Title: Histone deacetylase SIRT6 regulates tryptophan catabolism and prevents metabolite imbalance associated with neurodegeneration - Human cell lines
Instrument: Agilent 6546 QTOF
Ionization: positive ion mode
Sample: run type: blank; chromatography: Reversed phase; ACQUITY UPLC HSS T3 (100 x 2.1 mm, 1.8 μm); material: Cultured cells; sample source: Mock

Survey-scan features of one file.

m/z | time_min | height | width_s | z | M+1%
968.758 | 10.30 | 9.2e3 | 13 | - | -
941.473 | 10.32 | 1.8e4 | 288 | - | -
968.974 | 10.32 | 1.1e4 | 23 | - | -
948.945 | 10.32 | 9.8e3 | 28 | - | -
991.493 | 10.32 | 9.7e3 | 59 | 2 | 95
171.138 | 10.35 | 1.4e4 | 5 | - | -
193.120 | 10.35 | 1.4e4 | 5 | - | -
891.469 | 10.35 | 9.6e3 | 8 | - | -
942.978 | 10.35 | 9.5e3 | 35 | - | -
200.237 | 10.39 | 2.2e4 | 5 | - | -
916.066 | 10.41 | 1.0e4 | 6 | - | -
939.466 | 10.41 | 9.2e3 | 14 | - | -
938.991 | 10.43 | 1.1e4 | 43 | - | -
503.827 | 10.51 | 1.1e4 | 18 | 2 | 58
283.262 | 10.51 | 9.5e3 | 132 | - | -
459.801 | 10.53 | 1.2e4 | 15 | - | -
935.020 | 10.53 | 9.6e3 | 10 | - | -
190.126 | 10.55 | 3.0e4 | 5 | - | -
151.112 | 10.55 | 2.0e4 | 9 | - | -
763.701 | 10.55 | 1.0e4 | 29 | - | -
479.336 | 10.55 | 1.0e4 | 15 | - | -
896.613 | 10.55 | 9.2e3 | 15 | - | -
236.162 | 10.58 | 4.6e4 | 11 | 1 | 14
817.052 | 10.58 | 2.3e4 | 50 | - | -
808.561 | 10.58 | 1.6e4 | 18 | 1 | 47
437.788 | 10.58 | 1.0e4 | 15 | - | -
457.323 | 10.58 | 1.0e4 | 13 | - | -
688.305 | 10.58 | 1.0e4 | 8 | - | -
251.161 | 10.60 | 4.9e4 | 10 | 1 | 18
214.180 | 10.60 | 4.7e4 | 11 | 1 | 16
254.172 | 10.60 | 1.7e4 | 5 | - | -
211.169 | 10.60 | 1.5e4 | 11 | - | -
852.586 | 10.60 | 1.5e4 | 21 | - | -
193.158 | 10.60 | 1.4e4 | 10 | - | -
481.814 | 10.60 | 1.1e4 | 16 | 2 | 58
857.719 | 10.60 | 9.8e3 | 43 | 3 | 105
814.416 | 10.60 | 9.7e3 | 48 | - | -
857.542 | 10.60 | 9.7e3 | 18 | - | -
185.164 | 10.62 | 6.9e4 | 5 | - | -
764.535 | 10.62 | 1.8e4 | 18 | - | -
946.450 | 10.62 | 1.5e4 | 175 | - | -
813.517 | 10.62 | 1.1e4 | 18 | - | -
817.388 | 10.64 | 1.7e4 | 60 | - | -
769.490 | 10.64 | 1.5e4 | 16 | - | -
274.092 | 10.64 | 1.1e4 | 30 | - | -
939.484 | 10.64 | 1.0e4 | 8 | - | -
210.185 | 10.64 | 9.3e3 | 6 | - | -
916.398 | 10.66 | 3.9e4 | 107 | - | -
173.164 | 10.66 | 1.4e4 | 6 | - | -
235.130 | 10.66 | 9.2e3 | 8 | - | -
764.014 | 10.68 | 2.0e4 | 129 | - | -
725.464 | 10.68 | 1.3e4 | 16 | - | -
230.175 | 10.68 | 9.5e3 | 6 | - | -
118.094 | 10.70 | 3.3e4 | 63 | - | -
749.341 | 10.70 | 2.2e4 | 138 | 3 | 101
816.718 | 10.70 | 1.8e4 | 51 | 1 | 61
688.052 | 10.70 | 1.7e4 | 86 | - | -
720.509 | 10.70 | 1.7e4 | 15 | 1 | 44
676.483 | 10.70 | 1.3e4 | 19 | - | -
775.448 | 10.70 | 1.1e4 | 45 | - | -
918.070 | 10.70 | 1.1e4 | 49 | - | -
834.393 | 10.70 | 1.1e4 | 83 | - | -
211.132 | 10.70 | 1.1e4 | 5 | - | -
869.054 | 10.70 | 1.0e4 | 86 | 3 | 91
835.063 | 10.70 | 1.0e4 | 114 | - | -
302.115 | 10.72 | 5.1e4 | 5 | - | -
758.348 | 10.72 | 3.8e4 | 145 | - | -
257.057 | 10.72 | 3.3e4 | 5 | - | -
396.117 | 10.72 | 3.0e4 | 5 | - | -
257.172 | 10.72 | 2.1e4 | 6 | - | -
235.190 | 10.72 | 1.4e4 | 9 | - | -
681.438 | 10.72 | 1.2e4 | 18 | - | -
299.110 | 10.74 | 4.6e4 | 5 | - | -
277.127 | 10.74 | 1.8e4 | 5 | - | -
301.198 | 10.74 | 1.8e4 | 11 | - | -
345.224 | 10.74 | 9.7e3 | 10 | - | -
916.732 | 10.76 | 5.0e4 | 86 | 3 | 84
267.167 | 10.76 | 1.2e4 | 5 | - | -
703.996 | 10.76 | 9.7e3 | 103 | - | -
687.801 | 10.78 | 1.9e4 | 105 | - | -
917.736 | 10.78 | 1.6e4 | 122 | - | -
750.344 | 10.78 | 1.0e4 | 68 | - | -
59.049 | 10.81 | 2.4e4 | 6 | - | -
801.978 | 10.81 | 1.0e4 | 9 | 2 | 88
868.720 | 10.81 | 9.7e3 | 74 | - | -
637.412 | 10.81 | 9.2e3 | 13 | - | -
345.274 | 10.83 | 6.4e4 | 5 | - | -
230.247 | 10.83 | 3.2e4 | 4 | - | -
938.967 | 10.83 | 1.2e4 | 94 | - | -
976.485 | 10.83 | 1.1e4 | 115 | 2 | 65
406.202 | 10.85 | 3.1e4 | 5 | - | -
654.004 | 10.85 | 1.4e4 | 59 | - | -
709.662 | 10.85 | 1.4e4 | 118 | - | -
122.089 | 10.85 | 1.3e4 | 13 | - | -
834.727 | 10.85 | 1.2e4 | 110 | - | -
688.303 | 10.85 | 1.2e4 | 91 | - | -
215.175 | 10.87 | 2.4e4 | 5 | - | -
763.345 | 10.89 | 2.8e4 | 120 | 1 | 33
917.402 | 10.89 | 2.7e4 | 113 | - | -
876.399 | 10.89 | 2.5e4 | 134 | - | -
510.835 | 10.89 | 1.1e4 | 18 | - | -
258.206 | 10.91 | 5.9e4 | 5 | - | -
980.502 | 10.91 | 2.1e4 | 63 | 1 | 88
759.352 | 10.91 | 1.2e4 | 119 | - | -
787.924 | 10.91 | 9.6e3 | 54 | 2 | 93
486.344 | 10.91 | 9.5e3 | 14 | - | -
759.018 | 10.93 | 2.0e4 | 120 | - | -
163.111 | 10.93 | 1.5e4 | 5 | - | -
210.185 | 10.93 | 1.5e4 | 8 | - | -
814.918 | 10.93 | 9.3e3 | 73 | - | -
403.279 | 10.95 | 4.8e4 | 5 | - | -
750.010 | 10.95 | 1.3e4 | 140 | - | -
102.055 | 10.95 | 9.9e3 | 88 | - | -
885.073 | 10.95 | 9.3e3 | 68 | - | -
931.504 | 10.97 | 1.1e4 | 18 | - | -
284.294 | 10.97 | 1.0e4 | 5 | - | -
362.180 | 10.99 | 5.4e4 | 4 | - | -
876.733 | 10.99 | 1.4e4 | 138 | - | -
957.467 | 10.99 | 1.4e4 | 182 | - | -
488.822 | 10.99 | 1.3e4 | 16 | - | -
866.602 | 10.99 | 1.1e4 | 19 | - | -
302.305 | 11.01 | 3.5e4 | 6 | - | -
638.313 | 11.01 | 1.2e4 | 110 | - | -
151.112 | 11.04 | 2.6e4 | 8 | - | -
346.331 | 11.04 | 2.3e4 | 5 | - | -
889.954 | 11.04 | 1.1e4 | 93 | - | -
771.368 | 11.04 | 9.8e3 | 25 | - | -
109.065 | 11.04 | 9.2e3 | 5 | - | -
824.718 | 11.06 | 1.2e4 | 140 | - | -
466.809 | 11.06 | 1.1e4 | 16 | - | -
758.013 | 11.08 | 3.5e4 | 144 | - | -
288.252 | 11.08 | 1.1e4 | 8 | - | -
807.437 | 11.08 | 1.1e4 | 155 | - | -
258.278 | 11.10 | 3.9e4 | 5 | - | -
875.395 | 11.10 | 3.7e4 | 133 | - | -
200.237 | 11.10 | 1.6e4 | 6 | - | -
654.338 | 11.10 | 1.5e4 | 69 | 3 | 84
956.966 | 11.12 | 1.4e4 | 120 | - | -
827.532 | 11.12 | 9.5e3 | 15 | - | -
763.680 | 11.14 | 2.8e4 | 133 | - | -
167.143 | 11.14 | 2.2e4 | 9 | - | -
778.551 | 11.14 | 1.3e4 | 19 | - | -
825.052 | 11.14 | 1.3e4 | 145 | - | -
822.576 | 11.14 | 1.2e4 | 20 | - | -
622.674 | 11.14 | 9.6e3 | 170 | - | -
981.002 | 11.16 | 2.6e4 | 74 | 1 | 42
230.211 | 11.16 | 2.5e4 | 9 | - | -
202.180 | 11.16 | 1.7e4 | 5 | - | -
880.469 | 11.16 | 1.6e4 | 81 | - | -
975.983 | 11.16 | 1.2e4 | 105 | - | -
686.385 | 11.16 | 9.3e3 | 50 | - | -
939.502 | 11.16 | 9.0e3 | 11 | - | -
586.646 | 11.18 | 2.5e4 | 66 | 3 | 62
771.369 | 11.18 | 1.2e4 | 88 | - | -
205.143 | 11.20 | 6.5e4 | 5 | - | -
222.169 | 11.20 | 3.6e4 | 5 | - | -
758.683 | 11.20 | 2.9e4 | 150 | - | -
820.055 | 11.20 | 1.5e4 | 122 | - | -
704.331 | 11.20 | 9.4e3 | 58 | - | -
688.332 | 11.20 | 9.4e3 | 50 | - | -
914.480 | 11.20 | 9.3e3 | 89 | 2 | 98
734.524 | 11.22 | 1.1e4 | 19 | - | -
766.037 | 11.22 | 1.1e4 | 154 | - | -
266.151 | 11.24 | 3.4e4 | 13 | - | -
367.256 | 11.24 | 2.5e4 | 13 | 1 | 28
638.983 | 11.24 | 1.4e4 | 145 | - | -
938.462 | 11.24 | 1.2e4 | 199 | - | -
739.480 | 11.24 | 1.1e4 | 16 | - | -
878.964 | 11.26 | 6.6e4 | 70 | 2 | 93
268.188 | 11.26 | 2.2e4 | 11 | - | -
934.510 | 11.26 | 1.6e4 | 218 | - | -
805.937 | 11.26 | 1.2e4 | 149 | 2 | 82
477.365 | 11.26 | 1.1e4 | 6 | - | -
689.002 | 11.26 | 1.0e4 | 122 | - | -
339.177 | 11.29 | 6.9e4 | 5 | - | -
317.195 | 11.29 | 4.3e4 | 4 | - | -
709.327 | 11.29 | 1.3e4 | 125 | - | -
580.308 | 11.29 | 1.2e4 | 112 | - | -
199.180 | 11.31 | 5.7e4 | 5 | - | -
242.284 | 11.31 | 4.2e4 | 4 | - | -
930.482 | 11.31 | 3.2e4 | 194 | - | -
90.055 | 11.31 | 2.3e4 | 524 | - | -
801.972 | 11.31 | 1.6e4 | 48 | - | -
638.648 | 11.31 | 1.3e4 | 93 | - | -
772.043 | 11.31 | 1.2e4 | 120 | - | -
939.497 | 11.31 | 1.1e4 | 167 | - | -
594.646 | 11.31 | 1.0e4 | 103 | - | -
586.312 | 11.33 | 2.9e4 | 64 | - | -
387.321 | 11.33 | 2.2e4 | 5 | - | -
819.386 | 11.33 | 1.7e4 | 148 | 3 | 118
957.968 | 11.33 | 1.2e4 | 194 | - | -
704.691 | 11.35 | 2.2e4 | 160 | - | -
580.642 | 11.35 | 1.0e4 | 71 | - | -
876.065 | 11.37 | 4.1e4 | 125 | 1 | 19
228.268 | 11.37 | 4.1e4 | 6 | - | -
765.703 | 11.37 | 1.4e4 | 132 | - | -
794.443 | 11.37 | 1.3e4 | 80 | 2 | 58
701.396 | 11.37 | 9.9e3 | 208 | - | -
688.666 | 11.37 | 9.6e3 | 74 | - | -
306.169 | 11.39 | 3.4e4 | 6 | - | -
